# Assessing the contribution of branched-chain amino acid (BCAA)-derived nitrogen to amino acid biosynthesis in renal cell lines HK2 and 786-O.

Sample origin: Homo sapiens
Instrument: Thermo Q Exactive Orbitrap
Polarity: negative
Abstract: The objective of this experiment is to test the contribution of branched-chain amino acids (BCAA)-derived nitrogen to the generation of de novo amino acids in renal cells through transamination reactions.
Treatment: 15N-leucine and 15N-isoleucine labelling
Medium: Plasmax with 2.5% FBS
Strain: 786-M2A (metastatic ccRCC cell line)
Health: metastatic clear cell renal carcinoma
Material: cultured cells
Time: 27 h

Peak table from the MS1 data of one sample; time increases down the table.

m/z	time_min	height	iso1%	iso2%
114.936	1.83	1.7e5	-	-
322.076	1.83	1.4e5	-	-
183.066	1.83	1.2e5	-	-
161.045	1.83	8.5e4	-	-
114.901	1.83	7.4e4	-	-
134.961	1.83	6.8e4	-	-
121.029	1.85	8.0e5	-	-
170.996	1.85	7.7e5	-	-
281.098	1.85	6.9e5	12	-
437.213	1.85	3.9e5	25	-
102.056	1.85	3.7e5	-	-
205.832	1.85	2.3e5	-	-
176.817	1.85	2.0e5	-	-
392.068	1.85	1.8e5	-	-
154.037	1.85	1.5e5	-	-
146.082	1.85	1.5e5	-	-
300.027	1.85	1.4e5	-	-
298.029	1.85	1.3e5	-	-
88.040	1.85	1.2e5	-	-
159.066	1.85	1.2e5	-	-
242.103	1.85	1.1e5	-	-
240.085	1.85	1.1e5	-	-
187.060	1.85	9.0e4	-	-
224.762	1.85	8.8e4	-	-
160.849	1.85	6.5e4	-	-
109.052	1.85	6.1e4	-	-
318.028	1.85	5.7e4	-	-
264.160	1.85	5.6e4	-	-
249.781	1.85	5.6e4	-	-
105.936	1.87	8.3e5	-	-
164.035	1.87	3.8e5	-	-
95.980	1.87	3.3e5	-	-
142.917	1.87	1.4e5	-	-
434.842	1.87	6.9e4	-	-
219.101	1.87	6.3e4	-	-
166.022	1.87	6.0e4	-	-
156.943	1.89	2.2e5	-	-
122.967	1.89	1.6e5	-	-
120.045	1.89	9.6e4	-	-
207.829	1.89	8.7e4	-	-
303.080	1.89	7.5e4	-	-
116.928	1.91	8.6e5	-	-
121.029	1.91	7.1e5	-	-
173.957	1.91	3.9e5	14	-
80.917	1.91	2.3e5	-	-
195.905	1.91	2.1e5	-	-
128.035	1.91	1.6e5	-	-
180.812	1.91	1.4e5	-	-
117.928	1.91	1.3e5	-	-
262.907	1.91	1.1e5	-	-
183.101	1.91	6.4e4	-	-
154.947	1.93	6.8e5	-	-
232.924	1.93	5.7e5	-	-
84.009	1.93	5.0e5	-	-
174.954	1.93	2.4e5	-	-
96.977	1.93	2.3e5	-	-
78.919	1.93	1.7e5	-	-
140.919	1.93	1.6e5	-	-
222.914	1.93	1.3e5	-	-
313.930	1.93	1.1e5	-	-
233.924	1.93	9.2e4	-	-
394.850	1.93	8.2e4	-	-
155.947	1.93	6.9e4	-	-
76.970	1.96	2.3e5	-	-
328.878	1.96	1.2e5	-	-
192.911	1.96	7.6e4	-	-
180.066	1.96	7.3e4	-	-
196.903	1.96	5.8e4	-	-
90.971	1.98	8.2e5	-	-
93.019	1.98	1.3e5	-	-
130.051	1.98	1.1e5	-	-
187.097	2.00	6.1e4	-	-
187.006	2.00	5.6e4	-	-
116.928	2.02	8.4e5	-	-
132.923	2.02	1.7e5	-	-
115.920	2.02	1.4e5	-	-
99.081	2.02	5.5e4	-	-
172.991	2.04	2.8e5	-	-
98.949	2.04	2.6e5	-	-
125.899	2.04	2.1e5	-	-
115.003	2.04	1.5e5	-	-
99.926	2.04	1.4e5	-	-
367.171	2.04	1.3e5	-	-
104.987	2.04	8.7e4	-	-
110.024	2.04	8.6e4	-	-
183.094	2.04	8.5e4	-	-
105.960	2.04	7.4e4	-	-
213.963	2.06	2.2e5	8	-
114.056	2.06	9.8e4	-	-
100.946	2.06	7.1e4	-	-
305.081	2.06	6.7e4	-	-
206.046	2.06	5.7e4	-	-
353.048	2.08	4.7e5	22	-
416.992	2.08	6.1e4	-	-
124.001	2.08	5.0e4	-	-
75.015	2.10	7.5e4	-	-
312.011	2.10	6.0e4	-	-
108.996	2.12	3.5e5	-	-
125.900	2.12	2.5e5	-	-
105.936	2.14	6.3e5	-	-
